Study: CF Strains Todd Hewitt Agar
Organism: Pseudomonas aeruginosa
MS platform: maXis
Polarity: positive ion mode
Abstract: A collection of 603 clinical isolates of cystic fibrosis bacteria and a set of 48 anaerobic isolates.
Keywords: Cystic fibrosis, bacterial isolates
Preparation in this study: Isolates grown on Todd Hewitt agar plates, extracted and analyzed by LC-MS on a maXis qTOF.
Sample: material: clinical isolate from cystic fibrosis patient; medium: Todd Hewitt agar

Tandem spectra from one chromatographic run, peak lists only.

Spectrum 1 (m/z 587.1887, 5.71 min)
86.0990 : 15, 131.0022 : 16, 131.0224 : 13, 175.0327 : 13, 198.0909 : 14, 290.0336 : 13, 305.0885 : 100, 305.1457 : 16, 307.2189 : 13, 335.6866 : 16, 426.0100 : 13, 482.2771 : 13, 482.9759 : 13, 488.2943 : 16

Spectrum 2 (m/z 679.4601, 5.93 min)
161.0332 : 8, 185.1243 : 8, 214.1601 : 10, 216.0348 : 10, 217.0587 : 8, 250.0532 : 8, 269.1106 : 10, 287.1774 : 8, 293.1781 : 8, 345.7492 : 11, 353.1518 : 11, 371.0319 : 8, 452.0168 : 9, 679.4643 : 100

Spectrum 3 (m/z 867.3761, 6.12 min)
437.1914 : 15, 453.1667 : 100, 454.1707 : 28, 455.1674 : 27, 456.1718 : 5

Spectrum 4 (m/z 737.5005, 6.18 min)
147.1047 : 15, 176.0311 : 11, 247.0784 : 12, 352.1057 : 16, 437.1935 : 41, 438.1940 : 11, 455.9720 : 13, 526.2979 : 14, 556.4484 : 13, 586.1143 : 12, 643.0101 : 14, 646.0382 : 13, 698.8783 : 12, 737.5007 : 100

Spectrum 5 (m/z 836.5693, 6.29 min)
130.9954 : 5, 152.1162 : 6, 189.0860 : 6, 272.2004 : 10, 273.2008 : 12, 274.2104 : 10, 289.1986 : 5, 294.1817 : 100, 295.1869 : 14, 438.1972 : 6, 509.0095 : 6, 565.3813 : 5, 712.1324 : 5, 748.9844 : 6

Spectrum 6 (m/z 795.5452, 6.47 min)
115.9632 : 14, 118.0944 : 15, 151.0074 : 14, 215.0596 : 18, 229.1273 : 15, 262.2537 : 14, 297.1770 : 14, 396.6594 : 14, 440.9769 : 16, 555.3659 : 14, 697.0142 : 18, 729.9286 : 15, 791.3218 : 17, 795.5463 : 100

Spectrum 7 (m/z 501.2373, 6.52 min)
149.0059 : 9, 260.2901 : 9, 297.2625 : 9, 317.1437 : 33, 317.1716 : 19, 317.1860 : 13, 318.1441 : 14, 335.1513 : 100, 336.1537 : 24, 353.1594 : 85, 354.1638 : 20, 355.1697 : 9, 409.1901 : 52, 410.1938 : 23

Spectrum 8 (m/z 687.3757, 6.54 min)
145.9976 : 7, 241.0531 : 8, 317.1401 : 10, 335.1509 : 29, 337.1577 : 7, 353.1617 : 23, 409.1881 : 100, 409.2416 : 13, 410.1916 : 33, 411.1919 : 17, 413.2583 : 13, 432.1209 : 8, 483.2076 : 7, 539.2692 : 13

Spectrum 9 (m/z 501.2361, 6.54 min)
219.0483 : 11, 297.0978 : 10, 301.0824 : 10, 317.1393 : 44, 317.1979 : 10, 318.1463 : 12, 335.1526 : 100, 335.2014 : 20, 336.1504 : 17, 346.9912 : 11, 353.1625 : 95, 354.1621 : 13, 409.1902 : 63, 410.1945 : 36

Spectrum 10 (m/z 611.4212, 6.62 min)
104.9922 : 12, 172.0756 : 12, 184.0834 : 12, 209.0263 : 12, 237.0906 : 12, 269.9316 : 15, 298.2152 : 100, 299.2180 : 35, 307.1312 : 12, 314.2103 : 68, 315.2143 : 14, 338.2257 : 14, 428.1990 : 13, 501.1068 : 11

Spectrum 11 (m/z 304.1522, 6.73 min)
109.0996 : 14, 118.0251 : 17, 131.0004 : 22, 159.0679 : 42, 162.0528 : 19, 172.0763 : 14, 174.0504 : 13, 174.0819 : 13, 209.0335 : 14, 210.9260 : 14, 245.1040 : 14, 302.1492 : 16, 302.2094 : 100, 302.2591 : 14

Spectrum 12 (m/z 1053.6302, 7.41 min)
359.2787 : 10, 366.7022 : 6, 379.1724 : 15, 527.3191 : 6, 544.2978 : 7, 546.1992 : 6, 548.3452 : 6, 549.2997 : 100, 549.3786 : 8, 550.3064 : 23, 551.3101 : 11, 551.3452 : 6, 561.3004 : 6, 562.2869 : 9

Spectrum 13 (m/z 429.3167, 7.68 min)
107.9669 : 17, 120.0466 : 11, 140.1132 : 12, 146.9770 : 14, 169.0412 : 18, 172.9665 : 14, 186.9867 : 12, 190.9766 : 13, 192.9460 : 12, 225.1097 : 12, 331.1567 : 12, 389.1683 : 13, 427.3040 : 14, 429.3146 : 100

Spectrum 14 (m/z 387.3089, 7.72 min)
117.0425 : 17, 130.9998 : 15, 132.0074 : 12, 197.0935 : 10, 279.0222 : 11, 293.1638 : 11, 295.1823 : 14, 324.3268 : 34, 325.3253 : 25, 327.0851 : 10, 344.0981 : 14, 345.2163 : 14, 384.4063 : 12, 385.2896 : 100

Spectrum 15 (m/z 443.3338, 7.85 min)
115.0381 : 12, 138.9040 : 8, 171.1205 : 10, 173.0791 : 11, 181.1237 : 8, 183.0874 : 10, 217.9995 : 8, 228.9799 : 9, 276.0946 : 11, 300.2521 : 10, 351.2521 : 13, 403.1951 : 11, 441.4028 : 9, 443.3350 : 100

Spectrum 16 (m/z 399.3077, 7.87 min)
121.0989 : 10, 149.1324 : 13, 154.9489 : 10, 165.1253 : 8, 186.9462 : 8, 188.9548 : 11, 207.0945 : 12, 207.1402 : 12, 228.1235 : 10, 245.0299 : 11, 267.0987 : 9, 285.1124 : 8, 295.1382 : 10, 399.3084 : 100

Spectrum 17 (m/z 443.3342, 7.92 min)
107.9630 : 9, 110.0697 : 9, 151.0320 : 10, 162.0488 : 9, 184.9835 : 8, 203.1881 : 10, 212.0618 : 9, 216.0960 : 11, 221.1133 : 10, 238.0661 : 8, 258.2900 : 8, 285.2333 : 8, 364.9112 : 9, 443.3346 : 100

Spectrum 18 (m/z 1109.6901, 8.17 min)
148.9770 : 13, 175.0436 : 13, 176.0629 : 15, 275.9659 : 14, 407.2050 : 17, 507.2822 : 13, 574.3333 : 14, 577.3295 : 100, 578.3412 : 50, 578.4157 : 12, 579.3690 : 15, 581.3359 : 14, 646.7261 : 13, 724.6964 : 16

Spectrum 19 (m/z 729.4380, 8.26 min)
184.0707 : 12, 200.0968 : 7, 315.1053 : 15, 389.1608 : 8, 437.3250 : 19, 485.3390 : 8, 503.2427 : 7, 523.1790 : 7, 531.2672 : 14, 583.3763 : 10, 589.5178 : 14, 685.4387 : 19, 686.4393 : 16, 729.4376 : 100

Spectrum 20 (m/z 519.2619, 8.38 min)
93.9882 : 12, 177.0856 : 12, 186.9872 : 13, 193.1232 : 12, 221.1520 : 14, 251.0887 : 16, 289.8249 : 15, 308.1337 : 13, 364.1790 : 13, 409.7611 : 12, 439.0097 : 13, 459.2597 : 13, 516.1332 : 13, 519.2613 : 100

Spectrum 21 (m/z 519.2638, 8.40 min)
180.9850 : 10, 208.0973 : 10, 212.0880 : 14, 245.2357 : 10, 253.1119 : 11, 309.1150 : 9, 364.1747 : 10, 381.1597 : 10, 400.0924 : 10, 407.1696 : 11, 419.2260 : 13, 420.2377 : 9, 498.1636 : 9, 519.2610 : 100

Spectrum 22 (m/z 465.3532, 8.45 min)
85.0786 : 11, 89.0609 : 10, 102.0924 : 12, 129.0686 : 13, 132.1082 : 10, 184.9499 : 12, 227.0799 : 12, 312.2964 : 11, 321.0946 : 14, 342.2609 : 11, 353.2331 : 14, 368.3513 : 34, 369.3563 : 10, 465.3503 : 100

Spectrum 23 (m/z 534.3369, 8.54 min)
135.0025 : 9, 153.0490 : 11, 176.0638 : 10, 222.1101 : 12, 252.8897 : 10, 253.0636 : 9, 295.2128 : 9, 321.0369 : 9, 340.2917 : 9, 422.2109 : 29, 423.2150 : 14, 475.3001 : 9, 493.3019 : 9, 534.3405 : 100

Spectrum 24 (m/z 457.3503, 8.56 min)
79.0557 : 14, 93.0672 : 10, 109.1000 : 12, 127.1180 : 14, 147.1267 : 10, 161.1316 : 10, 233.0684 : 19, 239.2393 : 10, 244.8403 : 13, 261.0547 : 11, 295.2239 : 9, 367.2849 : 10, 439.1927 : 10, 457.3501 : 100

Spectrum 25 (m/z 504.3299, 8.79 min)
163.1093 : 30, 181.1184 : 23, 185.8904 : 21, 236.1261 : 28, 247.0881 : 23, 254.1360 : 38, 305.1697 : 24, 332.1805 : 65, 388.2473 : 30, 392.2015 : 47, 393.2086 : 27, 444.3061 : 30, 445.3124 : 34, 504.3274 : 100

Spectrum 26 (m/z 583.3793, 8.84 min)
86.0309 : 18, 97.0968 : 18, 133.0992 : 18, 155.1295 : 21, 187.0597 : 18, 239.1603 : 67, 240.1613 : 20, 281.1449 : 18, 283.2623 : 30, 385.2205 : 61, 421.2585 : 34, 437.3207 : 76, 467.2821 : 18, 583.3839 : 100

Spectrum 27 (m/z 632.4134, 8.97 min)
234.1557 : 15, 244.1341 : 14, 247.0939 : 13, 247.1314 : 13, 251.8982 : 14, 266.1505 : 17, 301.2100 : 32, 453.2592 : 13, 460.2646 : 29, 572.3900 : 18, 573.4021 : 22, 630.3975 : 19, 630.5043 : 22, 632.4153 : 100

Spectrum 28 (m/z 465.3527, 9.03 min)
61.9090 : 9, 86.0619 : 8, 133.0999 : 7, 163.1097 : 7, 190.1636 : 8, 201.2195 : 7, 306.2029 : 7, 312.2948 : 7, 318.1502 : 7, 353.2260 : 16, 368.3503 : 9, 397.4421 : 7, 457.0704 : 8, 465.3516 : 100

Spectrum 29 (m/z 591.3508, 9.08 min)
193.0125 : 20, 235.1355 : 20, 236.1328 : 18, 251.1402 : 23, 253.8712 : 23, 263.1310 : 25, 284.1431 : 19, 299.1407 : 27, 304.1485 : 23, 310.3185 : 18, 531.3205 : 21, 582.3766 : 21, 588.5665 : 19, 591.3472 : 100

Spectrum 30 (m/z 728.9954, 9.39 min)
118.0919 : 7, 167.9338 : 4, 175.1325 : 10, 184.0709 : 6, 195.8002 : 5, 344.1932 : 6, 589.5139 : 6, 590.5276 : 8, 591.5271 : 6, 685.4323 : 100, 686.4378 : 60, 687.4387 : 21, 726.4907 : 5, 729.0039 : 8

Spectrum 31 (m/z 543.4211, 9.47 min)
97.1067 : 33, 125.1309 : 35, 162.0488 : 36, 169.1189 : 34, 209.0760 : 36, 247.2411 : 35, 258.1266 : 37, 285.2836 : 39, 312.2963 : 53, 340.1750 : 39, 373.6976 : 37, 416.2447 : 42, 434.2556 : 36, 543.4257 : 100

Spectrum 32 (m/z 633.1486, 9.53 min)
223.0602 : 18, 266.1357 : 19, 267.1434 : 18, 285.0089 : 19, 286.0085 : 23, 287.0054 : 19, 293.1711 : 23, 300.0606 : 18, 308.1519 : 22, 357.0665 : 27, 505.3485 : 20, 572.3861 : 25, 631.4008 : 32, 633.1518 : 100

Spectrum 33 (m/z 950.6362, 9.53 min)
286.1783 : 17, 288.1953 : 100, 289.1986 : 29, 290.2007 : 5

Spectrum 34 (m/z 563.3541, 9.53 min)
169.0828 : 25, 187.8110 : 19, 197.0812 : 40, 198.0824 : 20, 258.1326 : 23, 387.2601 : 18, 391.2075 : 26, 445.2695 : 25, 447.2012 : 19, 451.2292 : 23, 503.3262 : 25, 516.3289 : 26, 561.3143 : 24, 563.3529 : 100

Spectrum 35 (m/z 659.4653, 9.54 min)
149.0397 : 11, 238.1052 : 11, 312.1444 : 16, 337.9630 : 15, 439.1986 : 25, 476.2016 : 11, 495.2607 : 100, 496.2624 : 16, 551.3254 : 50, 552.3336 : 11, 599.6617 : 11, 607.3863 : 50, 650.2225 : 11, 659.4703 : 64

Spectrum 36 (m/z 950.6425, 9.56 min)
286.1790 : 22, 288.1947 : 100, 289.1985 : 25, 290.1997 : 5

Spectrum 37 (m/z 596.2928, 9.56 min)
179.0614 : 10, 236.8862 : 11, 288.2018 : 11, 298.3467 : 11, 310.3043 : 34, 311.2940 : 10, 350.1910 : 12, 351.1738 : 12, 371.1536 : 10, 424.7641 : 11, 482.2646 : 12, 514.9356 : 13, 594.3392 : 11, 596.2899 : 100

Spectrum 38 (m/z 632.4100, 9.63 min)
193.1174 : 14, 248.1255 : 59, 266.1373 : 64, 267.1357 : 26, 284.1470 : 28, 293.1701 : 86, 294.1767 : 16, 309.1616 : 14, 379.2085 : 21, 460.2642 : 35, 477.3227 : 24, 491.3311 : 20, 572.3875 : 16, 632.4096 : 100

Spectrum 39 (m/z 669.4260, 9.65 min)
86.0934 : 17, 87.0464 : 38, 132.1017 : 24, 145.0825 : 23, 200.1199 : 46, 203.1260 : 15, 229.1356 : 19, 273.1880 : 17, 287.2265 : 20, 288.2073 : 17, 417.2643 : 15, 429.1695 : 15, 568.4359 : 19, 669.4275 : 100

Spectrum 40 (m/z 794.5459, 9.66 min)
130.1568 : 69, 132.1030 : 50, 432.4798 : 16, 495.2989 : 15, 521.5051 : 15, 551.3294 : 49, 551.4917 : 15, 552.3210 : 19, 607.3874 : 45, 608.3870 : 22, 663.4504 : 100, 664.4528 : 60, 665.4507 : 24, 792.4975 : 20

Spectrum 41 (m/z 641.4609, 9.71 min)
234.1506 : 23, 244.1342 : 23, 262.1413 : 24, 280.1544 : 61, 283.2598 : 27, 298.1662 : 31, 317.1907 : 41, 335.1955 : 32, 365.1933 : 35, 477.3190 : 100, 478.3269 : 42, 532.3025 : 25, 584.3890 : 24, 639.4371 : 24

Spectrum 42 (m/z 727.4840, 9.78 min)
300.2136 : 4, 337.1079 : 5, 388.2419 : 9, 404.2208 : 4, 413.2685 : 5, 560.3892 : 5, 589.5176 : 6, 608.3875 : 5, 659.4658 : 4, 685.4348 : 100, 686.4374 : 52, 687.4382 : 12, 688.4416 : 7, 727.4843 : 10

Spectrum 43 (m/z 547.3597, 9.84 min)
91.0509 : 12, 114.0529 : 12, 157.0834 : 89, 199.1751 : 16, 219.1816 : 17, 230.1602 : 12, 266.1404 : 12, 300.9995 : 12, 301.0796 : 14, 305.1977 : 15, 411.1248 : 15, 413.2659 : 100, 413.3143 : 13, 545.4558 : 27

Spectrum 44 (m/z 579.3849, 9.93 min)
151.0763 : 10, 242.1811 : 8, 253.1048 : 10, 342.2528 : 8, 356.1533 : 12, 409.1925 : 8, 467.2546 : 11, 473.3822 : 9, 521.3058 : 10, 575.4543 : 9, 577.3233 : 9, 577.3718 : 37, 577.4141 : 10, 579.3863 : 100

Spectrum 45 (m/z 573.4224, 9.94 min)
177.0857 : 26, 202.1207 : 24, 247.1050 : 29, 266.1425 : 40, 288.1227 : 28, 331.2275 : 49, 359.2190 : 39, 460.2672 : 37, 461.2960 : 53, 463.3023 : 22, 512.3693 : 22, 527.3485 : 24, 553.2357 : 17, 573.4207 : 100

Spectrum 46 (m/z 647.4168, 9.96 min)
133.0994 : 16, 226.9481 : 16, 235.1300 : 39, 240.2365 : 16, 253.1749 : 17, 263.1253 : 21, 281.1372 : 50, 374.1168 : 17, 475.2667 : 27, 535.2880 : 21, 587.3992 : 34, 645.4284 : 18, 645.4892 : 19, 647.4200 : 100

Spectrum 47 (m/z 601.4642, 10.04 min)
132.1011 : 9, 134.0205 : 9, 140.1038 : 14, 218.9632 : 10, 275.9228 : 10, 284.8067 : 9, 288.1910 : 14, 315.2046 : 8, 316.2219 : 9, 335.9785 : 10, 381.3528 : 9, 581.4841 : 9, 599.4653 : 9, 601.4667 : 100

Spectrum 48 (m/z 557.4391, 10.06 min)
95.0954 : 6, 121.9951 : 6, 159.1213 : 6, 178.8140 : 7, 203.0262 : 7, 216.9293 : 6, 246.0668 : 6, 280.1257 : 6, 360.9339 : 5, 441.3732 : 5, 481.9937 : 6, 548.5838 : 6, 552.3851 : 6, 557.4397 : 100

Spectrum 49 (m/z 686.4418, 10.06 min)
89.0570 : 26, 166.0485 : 27, 172.0761 : 33, 215.9816 : 26, 235.0935 : 31, 236.9994 : 33, 246.8283 : 33, 295.0831 : 30, 304.1778 : 26, 465.3340 : 28, 479.3090 : 28, 549.4869 : 52, 578.4757 : 35, 686.4431 : 100

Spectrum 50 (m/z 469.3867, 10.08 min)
116.0532 : 9, 140.9546 : 8, 143.1153 : 9, 161.1036 : 7, 162.0512 : 9, 184.8872 : 7, 193.1201 : 7, 263.9887 : 9, 271.9647 : 7, 288.2223 : 8, 301.6938 : 9, 320.1724 : 7, 357.0811 : 8, 469.3868 : 100

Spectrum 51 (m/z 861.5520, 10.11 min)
415.1751 : 78, 416.1801 : 24, 471.2370 : 71, 472.2410 : 29, 527.2985 : 100, 528.3054 : 32, 563.2271 : 26, 581.2381 : 35, 583.3643 : 15, 619.2905 : 16, 637.2988 : 16, 675.3555 : 23, 732.4195 : 16, 861.5540 : 21

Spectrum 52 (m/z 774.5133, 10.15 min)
186.1234 : 5, 233.1737 : 5, 279.1599 : 5, 288.1631 : 8, 295.1100 : 5, 334.1649 : 9, 372.2462 : 5, 520.3862 : 5, 696.5225 : 5, 714.4935 : 7, 715.4787 : 9, 715.5151 : 5, 772.4869 : 12, 774.5117 : 100

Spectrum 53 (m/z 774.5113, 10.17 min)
219.1338 : 5, 334.1639 : 5, 352.1775 : 7, 381.7565 : 6, 602.3579 : 13, 662.3881 : 5, 663.3917 : 5, 714.5007 : 8, 715.4865 : 9, 771.0000 : 8, 772.0093 : 7, 772.4949 : 13, 772.5935 : 8, 774.5118 : 100

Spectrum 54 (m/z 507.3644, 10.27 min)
135.0052 : 20, 140.1605 : 13, 162.0540 : 13, 175.0306 : 12, 206.0489 : 14, 369.8877 : 15, 393.2194 : 18, 394.2263 : 15, 395.2378 : 30, 396.2760 : 13, 442.9669 : 15, 491.4197 : 12, 504.2801 : 18, 507.3688 : 100

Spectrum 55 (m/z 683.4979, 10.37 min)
191.9776 : 23, 244.1306 : 22, 261.1757 : 33, 262.1414 : 34, 289.1944 : 30, 290.1326 : 34, 308.1480 : 64, 391.2917 : 33, 495.2638 : 38, 519.3671 : 100, 583.3156 : 23, 645.3611 : 45, 646.3774 : 23, 683.4903 : 64

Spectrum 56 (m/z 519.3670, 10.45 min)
111.0733 : 12, 146.9148 : 11, 175.0335 : 13, 190.9059 : 11, 235.1646 : 11, 251.1519 : 11, 253.1754 : 13, 255.9825 : 11, 307.1152 : 13, 337.1430 : 13, 407.2377 : 25, 516.3569 : 12, 517.4554 : 16, 519.3685 : 100

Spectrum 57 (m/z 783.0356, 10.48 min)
87.0441 : 72, 175.1333 : 28, 186.1238 : 32, 200.1172 : 100, 203.1248 : 62, 204.1282 : 35, 233.1719 : 30, 247.8420 : 36, 255.1578 : 43, 258.1669 : 67, 287.1789 : 58, 319.2097 : 34, 779.5212 : 28, 783.0389 : 39

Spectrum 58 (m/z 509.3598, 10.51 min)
118.0900 : 10, 176.0759 : 11, 241.1737 : 10, 284.8168 : 8, 285.1187 : 11, 322.2279 : 9, 355.0775 : 9, 397.2401 : 18, 448.4135 : 9, 471.1662 : 11, 507.3027 : 9, 507.4295 : 10, 507.5549 : 9, 509.3610 : 100

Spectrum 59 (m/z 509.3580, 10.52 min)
122.0564 : 11, 162.0457 : 12, 175.0343 : 12, 181.0804 : 10, 184.8883 : 11, 212.1073 : 11, 239.1031 : 11, 300.8752 : 9, 397.2306 : 17, 397.2684 : 15, 467.3241 : 10, 469.3116 : 9, 507.3239 : 19, 509.3561 : 100

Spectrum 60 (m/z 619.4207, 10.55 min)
133.1039 : 13, 220.2243 : 15, 239.0951 : 14, 245.1170 : 14, 455.1960 : 16, 507.2845 : 39, 524.3029 : 14, 559.5188 : 17, 573.3542 : 13, 615.5886 : 21, 616.4663 : 17, 616.6000 : 18, 617.5165 : 23, 619.4150 : 100

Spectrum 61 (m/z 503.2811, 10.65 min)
107.9627 : 16, 183.0683 : 14, 241.0191 : 17, 243.1596 : 15, 245.1102 : 13, 245.1382 : 15, 296.9881 : 14, 320.0047 : 14, 326.9589 : 16, 380.0064 : 13, 399.2285 : 16, 457.3054 : 13, 501.3324 : 14, 503.2823 : 100

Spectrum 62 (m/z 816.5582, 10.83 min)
52.9524 : 15, 101.0640 : 13, 263.1201 : 12, 281.0979 : 14, 283.1154 : 29, 293.1715 : 18, 302.2011 : 12, 374.2966 : 12, 464.3168 : 12, 812.1017 : 12, 814.5295 : 71, 814.6871 : 13, 815.0339 : 26, 816.5588 : 100

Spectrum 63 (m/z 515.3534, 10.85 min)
107.9676 : 14, 169.0281 : 12, 176.0657 : 14, 216.9145 : 13, 226.9505 : 12, 242.0016 : 11, 256.2709 : 12, 282.0753 : 15, 285.2628 : 12, 287.1159 : 14, 346.7728 : 12, 363.7870 : 10, 473.3716 : 11, 515.3547 : 100

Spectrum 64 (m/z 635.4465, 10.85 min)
87.0457 : 5, 212.0957 : 5, 402.0054 : 7, 436.8484 : 6, 521.3086 : 25, 522.3057 : 7, 523.3250 : 13, 524.3242 : 8, 579.3770 : 8, 617.0232 : 5, 633.2613 : 6, 633.3364 : 6, 633.4330 : 73, 635.4485 : 100

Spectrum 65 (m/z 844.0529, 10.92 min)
137.0568 : 15, 175.0301 : 15, 186.1258 : 14, 200.1190 : 17, 204.1636 : 14, 229.1419 : 29, 235.1635 : 19, 250.8106 : 15, 261.1718 : 15, 287.6956 : 14, 418.9861 : 15, 582.9177 : 15, 784.1401 : 16, 844.0566 : 100

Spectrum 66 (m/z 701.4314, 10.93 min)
80.9456 : 4, 125.0931 : 4, 139.0751 : 5, 152.0842 : 4, 169.0361 : 4, 200.1165 : 4, 288.1897 : 5, 299.1302 : 4, 429.8517 : 4, 589.3774 : 7, 667.9844 : 4, 698.4546 : 5, 698.9446 : 5, 701.4324 : 100

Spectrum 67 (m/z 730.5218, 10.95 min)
104.0800 : 8, 123.0095 : 7, 239.0911 : 20, 251.1920 : 8, 288.1905 : 11, 592.0057 : 8, 618.3901 : 12, 673.4454 : 7, 673.4783 : 22, 685.4294 : 12, 727.4543 : 14, 727.9560 : 15, 728.5024 : 15, 730.5237 : 100

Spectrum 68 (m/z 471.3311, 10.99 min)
90.9791 : 17, 161.0206 : 13, 168.8943 : 12, 176.0500 : 12, 176.0737 : 14, 186.8512 : 36, 202.8936 : 12, 247.1257 : 11, 356.0867 : 12, 388.9496 : 13, 406.9849 : 12, 468.4637 : 12, 469.3783 : 17, 471.3267 : 100

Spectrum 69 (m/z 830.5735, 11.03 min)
115.0893 : 13, 200.1164 : 13, 233.1712 : 14, 306.1853 : 17, 346.1812 : 14, 553.3830 : 12, 590.9614 : 12, 656.3974 : 15, 760.5090 : 18, 761.4700 : 14, 770.5581 : 27, 828.5547 : 50, 828.6334 : 23, 830.5709 : 100

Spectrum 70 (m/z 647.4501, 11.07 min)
193.0483 : 20, 211.0591 : 40, 229.0711 : 26, 258.1474 : 12, 286.1446 : 21, 305.1630 : 10, 318.1839 : 9, 378.2240 : 16, 475.3018 : 9, 491.3786 : 16, 535.3275 : 28, 587.4310 : 12, 588.4384 : 10, 647.4532 : 100

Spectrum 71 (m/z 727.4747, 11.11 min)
90.9756 : 34, 237.0869 : 31, 248.1276 : 37, 284.9122 : 31, 294.1353 : 66, 296.1376 : 32, 394.3367 : 31, 529.2418 : 30, 536.4003 : 32, 671.4653 : 35, 685.4340 : 100, 706.8138 : 32, 725.4708 : 32, 727.4717 : 100

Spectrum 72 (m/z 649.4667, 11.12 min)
193.0454 : 5, 195.0665 : 14, 211.0603 : 12, 213.0739 : 11, 214.0796 : 5, 229.0759 : 7, 304.1520 : 7, 365.1932 : 5, 535.3254 : 15, 537.3411 : 17, 538.3430 : 10, 589.4493 : 7, 647.4490 : 64, 649.4646 : 100

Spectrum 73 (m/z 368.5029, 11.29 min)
109.1232 : 24, 162.0454 : 25, 163.0289 : 44, 166.1939 : 34, 176.1032 : 33, 183.2208 : 24, 184.2206 : 33, 184.9280 : 23, 240.1090 : 45, 293.2336 : 37, 324.3928 : 100, 325.3920 : 30, 326.2461 : 21, 344.3933 : 27

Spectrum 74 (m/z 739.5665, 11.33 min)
120.9658 : 15, 164.0069 : 17, 251.0901 : 18, 262.1426 : 16, 308.1488 : 100, 309.1476 : 12, 441.2297 : 13, 575.4290 : 26, 577.5225 : 17, 632.4194 : 12, 735.4661 : 14, 736.4855 : 32, 737.5057 : 23, 739.5604 : 17

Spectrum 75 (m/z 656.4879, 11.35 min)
120.0055 : 11, 120.0796 : 11, 152.0771 : 11, 153.1282 : 11, 216.9258 : 11, 225.0763 : 26, 260.1626 : 13, 264.1268 : 12, 417.2939 : 11, 432.2320 : 17, 544.3616 : 42, 545.3654 : 13, 546.3705 : 33, 656.4882 : 100

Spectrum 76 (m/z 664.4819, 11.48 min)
87.0460 : 11, 162.9937 : 11, 226.9512 : 32, 492.9882 : 10, 510.5558 : 13, 512.5647 : 14, 601.4431 : 15, 602.6644 : 10, 645.1685 : 10, 660.6509 : 11, 661.1211 : 10, 661.4647 : 100, 662.4670 : 45, 664.4810 : 78

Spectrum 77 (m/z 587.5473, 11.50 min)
102.8606 : 10, 109.1060 : 11, 111.1148 : 11, 162.0471 : 11, 176.0666 : 12, 216.9265 : 19, 218.9191 : 13, 247.0908 : 12, 336.9324 : 13, 404.7373 : 12, 435.1765 : 11, 459.3234 : 26, 585.4240 : 14, 587.5479 : 100

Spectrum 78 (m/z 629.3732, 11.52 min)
162.0451 : 5, 175.0407 : 5, 226.8728 : 6, 246.9126 : 5, 303.8103 : 5, 332.9316 : 5, 388.8074 : 6, 411.1775 : 5, 425.2269 : 5, 501.3799 : 5, 530.3049 : 5, 585.5173 : 5, 626.4001 : 5, 629.3722 : 100

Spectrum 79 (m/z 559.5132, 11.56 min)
62.0812 : 18, 90.9750 : 15, 161.0149 : 17, 191.0285 : 17, 226.9474 : 16, 324.9308 : 15, 334.3146 : 15, 381.3676 : 16, 449.2808 : 26, 457.2735 : 16, 515.2415 : 15, 515.3168 : 24, 557.4686 : 40, 559.5152 : 100

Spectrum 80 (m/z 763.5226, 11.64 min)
87.0445 : 46, 157.1205 : 40, 165.1606 : 39, 176.0659 : 45, 195.0721 : 38, 200.1175 : 78, 226.9453 : 58, 229.1420 : 39, 277.1818 : 40, 282.1819 : 40, 345.1811 : 39, 363.0211 : 45, 760.4875 : 39, 761.5093 : 100

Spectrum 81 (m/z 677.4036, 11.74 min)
90.9768 : 11, 170.0917 : 11, 209.1557 : 11, 272.2589 : 12, 291.2396 : 13, 328.2321 : 13, 504.3430 : 9, 525.6946 : 11, 563.3428 : 12, 563.4419 : 11, 564.4191 : 11, 583.3630 : 13, 672.4339 : 10, 677.4108 : 100

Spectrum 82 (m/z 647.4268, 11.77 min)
123.1104 : 14, 177.0799 : 12, 194.1149 : 10, 338.2289 : 22, 415.3951 : 9, 497.3705 : 9, 521.0775 : 9, 565.4197 : 9, 607.4890 : 9, 608.4163 : 100, 608.9401 : 10, 609.4176 : 38, 610.4291 : 20, 645.5010 : 18

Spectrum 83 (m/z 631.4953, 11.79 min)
130.1026 : 11, 310.3142 : 11, 418.2427 : 17, 474.3097 : 54, 475.3148 : 23, 475.3676 : 9, 495.3885 : 10, 530.3718 : 100, 531.3783 : 36, 586.4396 : 46, 587.4484 : 13, 628.7541 : 10, 629.1069 : 15, 629.5861 : 13

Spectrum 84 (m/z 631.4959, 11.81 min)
219.9000 : 13, 308.2903 : 13, 337.9824 : 12, 354.2956 : 12, 375.1903 : 12, 474.3141 : 78, 475.3147 : 25, 530.3742 : 100, 530.4429 : 22, 530.4799 : 12, 531.3759 : 24, 586.4349 : 72, 587.4396 : 26, 628.7457 : 12

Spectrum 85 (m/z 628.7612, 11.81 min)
186.1235 : 15, 215.1404 : 19, 221.1369 : 13, 222.1550 : 13, 226.9811 : 13, 245.1638 : 12, 423.9866 : 11, 475.3280 : 12, 530.3703 : 37, 531.3790 : 15, 586.4395 : 100, 587.4034 : 14, 587.4418 : 31, 628.7612 : 17

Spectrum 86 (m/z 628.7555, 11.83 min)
177.1111 : 14, 186.1283 : 12, 226.9562 : 13, 238.1418 : 17, 244.1709 : 13, 380.2463 : 17, 437.4386 : 13, 474.3129 : 27, 530.3757 : 38, 586.4339 : 100, 586.5173 : 14, 587.4485 : 30, 625.8976 : 22, 626.4281 : 22

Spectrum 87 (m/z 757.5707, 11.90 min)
173.0797 : 6, 173.1615 : 5, 218.9321 : 6, 314.2015 : 6, 316.2054 : 6, 376.2624 : 6, 433.2520 : 6, 466.8026 : 7, 561.3854 : 9, 590.4803 : 6, 592.4045 : 6, 645.4426 : 6, 676.3412 : 6, 757.5720 : 100

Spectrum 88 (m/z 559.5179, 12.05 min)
81.0709 : 12, 153.1035 : 11, 158.9607 : 25, 216.9265 : 30, 226.9503 : 23, 231.9831 : 16, 256.9020 : 12, 284.9715 : 14, 399.2455 : 13, 410.1591 : 17, 489.1219 : 14, 517.4341 : 11, 557.3852 : 12, 559.5141 : 100

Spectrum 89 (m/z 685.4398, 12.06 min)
158.9636 : 34, 177.0642 : 18, 182.8832 : 18, 200.9472 : 20, 216.9157 : 21, 236.1529 : 20, 258.1622 : 23, 281.0020 : 18, 348.2523 : 22, 362.3750 : 23, 409.2699 : 18, 637.2872 : 18, 683.4233 : 21, 685.4395 : 100

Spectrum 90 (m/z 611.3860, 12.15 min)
107.9690 : 13, 162.0460 : 13, 200.1220 : 16, 216.9275 : 16, 245.1011 : 14, 260.2068 : 16, 269.0023 : 14, 283.2587 : 14, 347.0211 : 15, 392.9422 : 13, 392.9738 : 14, 565.5744 : 20, 609.4175 : 100, 611.3809 : 21

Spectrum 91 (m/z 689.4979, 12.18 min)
87.0425 : 11, 135.0027 : 11, 169.8875 : 11, 226.9510 : 20, 269.9914 : 11, 326.9451 : 11, 375.2131 : 11, 376.9943 : 12, 465.2516 : 13, 505.3274 : 12, 549.4808 : 15, 577.3741 : 27, 685.4149 : 11, 689.4942 : 100
